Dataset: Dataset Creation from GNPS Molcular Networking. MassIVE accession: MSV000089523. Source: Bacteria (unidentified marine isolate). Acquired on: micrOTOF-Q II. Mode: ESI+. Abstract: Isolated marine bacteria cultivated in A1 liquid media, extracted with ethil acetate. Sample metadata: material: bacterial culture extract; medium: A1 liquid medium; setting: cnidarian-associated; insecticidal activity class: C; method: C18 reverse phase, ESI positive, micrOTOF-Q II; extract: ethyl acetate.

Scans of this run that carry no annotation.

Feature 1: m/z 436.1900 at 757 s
103.0477 : 534; 107.0464 : 631; 115.0536 : 551; 124.0488 : 735; 144.0532 : 425; 155.0776 : 407; 260.0552 : 413; 272.1166 : 396; 284.0485 : 430; 291.0924 : 476; 299.0962 : 769; 300.1160 : 453; 308.0907 : 402; 327.1423 : 534; 330.1033 : 413; 331.1122 : 953; 351.1314 : 781; 365.2139 : 637; 371.1472 : 729; 401.1646 : 999; 418.1483 : 557; 434.2442 : 436

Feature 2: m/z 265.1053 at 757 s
94.0676 : 130; 95.0377 : 121; 103.0416 : 155; 105.0778 : 140; 107.0503 : 803; 110.0580 : 999; 112.0333 : 174; 113.0252 : 109; 115.0699 : 164; 117.0675 : 133; 121.0202 : 130; 121.0659 : 152; 129.0386 : 133; 130.0543 : 258; 131.0799 : 146; 133.0965 : 127; 155.1391 : 112; 220.1241 : 90; 251.0877 : 115; 258.1181 : 115; 259.1219 : 127; 263.1628 : 109

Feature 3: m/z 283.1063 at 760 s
102.0447 : 140; 103.0639 : 155; 104.0592 : 106; 105.0624 : 225; 109.0735 : 223; 111.0368 : 116; 115.0486 : 189; 118.0162 : 119; 119.0606 : 230; 121.0627 : 143; 130.0643 : 261; 136.0245 : 109; 139.0534 : 126; 140.0418 : 150; 162.0285 : 126; 167.0579 : 285; 222.0759 : 131; 235.0902 : 119; 265.0940 : 832; 265.1873 : 276; 266.1024 : 150; 283.1081 : 999

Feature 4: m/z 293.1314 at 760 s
86.0891 : 138; 91.0526 : 564; 99.0140 : 124; 103.0528 : 489; 104.0498 : 108; 105.0654 : 238; 107.0454 : 140; 115.0788 : 116; 116.0455 : 100; 117.0606 : 351; 118.0672 : 343; 126.0969 : 146; 129.0300 : 138; 146.0697 : 113; 259.1818 : 146; 265.1350 : 999; 266.1352 : 316; 272.1081 : 103; 275.1419 : 259; 276.0909 : 100; 277.1023 : 138; 291.1748 : 238

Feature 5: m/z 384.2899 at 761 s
105.0568 : 82; 115.9665 : 77; 117.0902 : 460; 125.0471 : 81; 165.0530 : 76; 183.1149 : 77; 264.1121 : 73; 266.0740 : 92; 271.7416 : 110; 274.1070 : 107; 291.2159 : 144; 309.2276 : 90; 311.1354 : 76; 313.1511 : 116; 351.2402 : 98; 352.1766 : 79; 353.0793 : 97; 367.1535 : 178; 367.2696 : 999; 368.2702 : 403; 377.1552 : 81; 382.2907 : 192

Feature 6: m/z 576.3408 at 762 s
136.0767 : 542; 265.1095 : 179; 277.1937 : 181; 331.2036 : 230; 353.1130 : 200; 362.2038 : 353; 367.2593 : 193; 376.2218 : 348; 378.1969 : 322; 379.1928 : 208; 395.2675 : 191; 433.2427 : 200; 445.2468 : 353; 449.2675 : 262; 459.2673 : 609; 463.2643 : 273; 477.2654 : 999; 478.2615 : 276; 548.3413 : 450; 558.3196 : 731; 559.3240 : 648; 574.2012 : 193

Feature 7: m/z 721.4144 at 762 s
105.0622 : 25; 107.0816 : 28; 111.0421 : 17; 119.0830 : 14; 297.1496 : 13; 299.1140 : 10; 300.1327 : 12; 333.1480 : 15; 347.2141 : 11; 351.1915 : 10; 361.2075 : 11; 366.0832 : 12; 367.2003 : 16; 371.0992 : 12; 375.1559 : 10; 383.1379 : 12; 388.1662 : 12; 420.1382 : 13; 436.1851 : 14; 443.2026 : 11; 718.3353 : 12; 721.4112 : 999

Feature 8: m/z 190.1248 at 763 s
91.0507 : 217; 102.0947 : 326; 103.0574 : 795; 104.0407 : 462; 105.0552 : 489; 106.0621 : 292; 107.0695 : 639; 115.0520 : 632; 116.0638 : 279; 117.0538 : 999; 118.0786 : 272; 121.0128 : 340; 121.9782 : 238; 128.0405 : 380; 129.0678 : 231; 132.0838 : 279; 134.0532 : 401; 135.0625 : 251; 147.0249 : 272; 147.0832 : 326; 155.0663 : 292; 156.9709 : 340

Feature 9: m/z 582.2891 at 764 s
120.0818 : 779; 122.0611 : 173; 130.0563 : 294; 300.1332 : 228; 325.1934 : 242; 330.1877 : 203; 337.1546 : 185; 371.0934 : 190; 382.1696 : 205; 399.2061 : 685; 417.2124 : 999; 418.2089 : 195; 428.1968 : 200; 435.2202 : 383; 457.2003 : 180; 465.2056 : 613; 466.2194 : 193; 536.2937 : 270; 546.2710 : 408; 563.1928 : 223; 564.2903 : 554; 580.1968 : 215

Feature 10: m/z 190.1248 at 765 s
89.0266 : 424; 91.0464 : 999; 93.0507 : 584; 102.0333 : 330; 103.0522 : 952; 104.0487 : 914; 105.0793 : 594; 107.0442 : 773; 111.0412 : 452; 115.0556 : 198; 117.0533 : 933; 118.0641 : 471; 119.0501 : 254; 128.0443 : 377; 130.0643 : 594; 131.0508 : 330; 132.0652 : 452; 134.0626 : 481; 143.0720 : 339; 145.0692 : 330; 146.0775 : 292; 147.0604 : 500

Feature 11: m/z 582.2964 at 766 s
121.0802 : 321; 257.0796 : 386; 261.0907 : 386; 333.1565 : 406; 334.1604 : 376; 347.1726 : 351; 361.1286 : 450; 365.1969 : 366; 367.2401 : 326; 394.2973 : 317; 417.2055 : 781; 439.1926 : 460; 446.2705 : 406; 465.2060 : 930; 483.2287 : 311; 546.2642 : 544; 562.3113 : 420; 563.1732 : 386; 563.3154 : 732; 564.2838 : 999; 565.2656 : 539; 580.2684 : 618

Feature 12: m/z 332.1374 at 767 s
97.0322 : 21; 103.0538 : 84; 104.0548 : 37; 115.0519 : 34; 118.0656 : 22; 130.0631 : 999; 131.0689 : 96; 286.1519 : 46; 290.1438 : 27; 292.1938 : 68; 298.0930 : 22; 300.1543 : 44; 301.1624 : 75; 312.0238 : 42; 313.0200 : 32; 314.1685 : 21; 315.1883 : 25; 316.1012 : 95; 330.0371 : 34; 330.1192 : 26

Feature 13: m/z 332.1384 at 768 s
103.0504 : 116; 105.0714 : 28; 107.0934 : 21; 118.0608 : 27; 120.0471 : 20; 125.0361 : 21; 130.0636 : 999; 131.0661 : 129; 251.1474 : 20; 270.1057 : 23; 272.1190 : 26; 286.1110 : 21; 290.1459 : 30; 292.2076 : 41; 297.2222 : 26; 301.1792 : 60; 314.0883 : 20; 315.0991 : 39; 315.1943 : 48; 316.0977 : 78; 330.1211 : 39

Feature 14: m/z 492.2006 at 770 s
103.0511 : 218; 115.0611 : 184; 121.0639 : 339; 123.0785 : 197; 132.0730 : 250; 137.0578 : 999; 160.0737 : 210; 265.0679 : 197; 278.0981 : 244; 279.0867 : 315; 289.1375 : 210; 302.1834 : 234; 303.1256 : 192; 311.1248 : 518; 349.0693 : 187; 371.1255 : 179; 379.1447 : 184; 433.1442 : 184; 457.1118 : 195; 474.1649 : 197; 475.2324 : 218; 490.2154 : 555

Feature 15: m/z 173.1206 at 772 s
92.0441 : 367; 93.0529 : 999; 102.0412 : 617; 104.9442 : 220; 105.0204 : 176; 106.0666 : 646; 112.0370 : 661; 115.0528 : 573; 128.0600 : 896; 130.0595 : 602; 153.0886 : 132; 155.0746 : 353

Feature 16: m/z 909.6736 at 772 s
398.3400 : 678; 399.3436 : 999; 400.3463 : 449; 401.3493 : 55

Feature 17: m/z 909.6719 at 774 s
398.3400 : 717; 399.3429 : 999; 400.3468 : 469; 401.3512 : 60

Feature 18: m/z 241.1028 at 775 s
94.0601 : 44; 97.1041 : 46; 102.0501 : 40; 110.9857 : 62; 113.0395 : 115; 115.0517 : 441; 116.0532 : 135; 123.0207 : 50; 128.0467 : 35; 134.0596 : 40; 139.0529 : 37; 140.0461 : 999; 141.0532 : 218; 166.0605 : 78; 167.0572 : 240; 168.0775 : 68; 169.0791 : 130; 170.0792 : 41; 181.0766 : 63; 185.1051 : 45; 193.1218 : 33; 211.1090 : 38

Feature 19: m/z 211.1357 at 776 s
95.0499 : 267; 96.0370 : 455; 97.0575 : 214; 98.0546 : 999; 99.0687 : 220; 102.0051 : 214; 105.0202 : 183; 108.0353 : 162; 109.8801 : 99; 115.0510 : 905; 116.0508 : 324; 118.0619 : 73; 120.9359 : 63; 121.0314 : 173; 124.0754 : 450; 130.0352 : 157; 135.0799 : 214; 140.0318 : 251; 144.0567 : 225; 178.0107 : 26

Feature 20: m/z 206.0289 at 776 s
93.0407 : 130; 102.0414 : 127; 103.0442 : 158; 104.0522 : 282; 107.0695 : 130; 110.9587 : 53; 111.0389 : 223; 111.9180 : 59; 111.9845 : 295; 120.0412 : 149; 120.1079 : 90; 121.0304 : 999; 122.0320 : 270; 123.0419 : 146; 124.0736 : 534; 129.9969 : 354; 131.0839 : 112; 132.0436 : 164; 138.0832 : 180; 141.0613 : 99; 149.0518 : 68; 166.1952 : 81

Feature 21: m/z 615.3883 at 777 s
159.0841 : 67; 267.2100 : 55; 287.1371 : 90; 300.1624 : 94; 304.1608 : 716; 305.1611 : 180; 312.2266 : 172; 321.0938 : 60; 334.0678 : 57; 373.1198 : 64; 389.2716 : 110; 398.3383 : 507; 399.3500 : 136; 417.2443 : 227; 418.2375 : 69; 451.1991 : 57; 470.3210 : 100; 498.3039 : 281; 499.3037 : 78; 597.3680 : 67; 613.2903 : 75; 615.3872 : 999

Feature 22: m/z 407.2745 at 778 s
98.0913 : 100; 105.0728 : 196; 107.0807 : 163; 145.1063 : 90; 278.1417 : 93; 293.2029 : 95; 307.2412 : 236; 308.2425 : 145; 312.2483 : 87; 319.2169 : 103; 325.2441 : 326; 326.2553 : 205; 335.2388 : 220; 353.2420 : 999; 354.2506 : 146; 355.2555 : 99; 371.2555 : 853; 372.2558 : 115; 389.2697 : 291; 389.4060 : 92; 390.2526 : 115; 391.2340 : 93

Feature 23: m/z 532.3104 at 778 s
136.0721 : 642; 263.1281 : 306; 270.1752 : 259; 286.1157 : 251; 287.1618 : 225; 327.1921 : 298; 362.2184 : 625; 373.1321 : 272; 378.1844 : 374; 388.2307 : 421; 401.1611 : 298; 405.2434 : 336; 409.2004 : 276; 419.2198 : 268; 426.1543 : 238; 433.2407 : 795; 434.2453 : 999; 487.2794 : 515; 516.1169 : 242; 529.3621 : 247; 530.1942 : 404; 532.3098 : 672

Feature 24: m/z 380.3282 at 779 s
93.0672 : 27; 98.0998 : 25; 105.0725 : 50; 107.0836 : 22; 119.0880 : 15; 130.0674 : 17; 133.0984 : 18; 136.1083 : 27; 137.1081 : 24; 150.1436 : 16; 267.1181 : 17; 281.0772 : 17; 295.1094 : 26; 301.1344 : 22; 310.0443 : 16; 320.1280 : 30; 333.1205 : 25; 359.1895 : 23; 363.1290 : 17; 378.1415 : 19; 378.2304 : 27; 380.3284 : 999

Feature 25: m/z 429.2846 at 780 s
98.0942 : 21; 132.0427 : 24; 300.1566 : 36; 301.1675 : 29; 312.1065 : 20; 314.1736 : 27; 315.1864 : 86; 325.1555 : 19; 340.1926 : 22; 341.1985 : 169; 352.0859 : 20; 355.2079 : 58; 356.2231 : 59; 357.2184 : 59; 358.2322 : 20; 371.2459 : 452; 372.2551 : 137; 399.2388 : 29; 411.2974 : 19; 412.3020 : 33; 427.2143 : 21; 429.2833 : 999

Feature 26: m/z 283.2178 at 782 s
86.0868 : 12; 91.0549 : 8; 92.0412 : 20; 103.0576 : 12; 110.0801 : 9; 119.0589 : 315; 120.0627 : 77; 121.0690 : 9; 123.0758 : 8; 126.0341 : 8; 129.0678 : 8; 130.0691 : 14; 134.0939 : 8; 202.1312 : 10; 262.2857 : 8; 264.0453 : 8; 265.1699 : 15; 267.1162 : 8; 280.0751 : 7; 280.8726 : 8; 281.1765 : 19; 283.2168 : 999

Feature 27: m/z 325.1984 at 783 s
91.0533 : 64; 122.0672 : 80; 142.1641 : 69; 145.0072 : 72; 154.0714 : 65; 221.1371 : 82; 257.0930 : 65; 260.1022 : 82; 263.1176 : 62; 269.0244 : 82; 280.1201 : 67; 291.1859 : 237; 292.1205 : 74; 306.1400 : 110; 307.1248 : 183; 308.1131 : 65; 309.1621 : 65; 310.1234 : 60; 319.0906 : 67; 323.0260 : 69; 323.1821 : 284; 325.1945 : 999

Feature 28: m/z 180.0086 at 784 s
90.9982 : 76; 91.0530 : 119; 95.0061 : 999; 96.0751 : 122; 103.0470 : 36; 105.0465 : 33; 111.9851 : 672; 116.1177 : 53; 123.0144 : 33; 123.8455 : 60; 129.9092 : 33; 129.9999 : 331; 150.9413 : 89; 152.1244 : 149

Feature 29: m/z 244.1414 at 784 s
91.0512 : 343; 92.0435 : 143; 93.0655 : 353; 95.0041 : 133; 96.0639 : 113; 98.0558 : 156; 100.0693 : 123; 103.0491 : 999; 104.0105 : 160; 107.0695 : 113; 109.1106 : 146; 115.0547 : 206; 116.0583 : 133; 117.0493 : 146; 120.0762 : 256; 121.0688 : 826; 123.0824 : 253; 124.0841 : 127; 125.0923 : 313; 129.0514 : 153; 140.0468 : 117; 175.0920 : 123

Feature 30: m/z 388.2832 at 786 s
111.0902 : 226; 120.0790 : 243; 129.0655 : 408; 288.1220 : 396; 291.1839 : 299; 299.1759 : 356; 305.1900 : 291; 306.1161 : 259; 316.1809 : 230; 317.2110 : 344; 327.2153 : 396; 330.0461 : 275; 335.2342 : 999; 341.1013 : 239; 343.2520 : 247; 353.2376 : 712; 355.1323 : 230; 369.2504 : 291; 370.2678 : 239; 371.2646 : 332; 372.0634 : 255; 372.2032 : 340
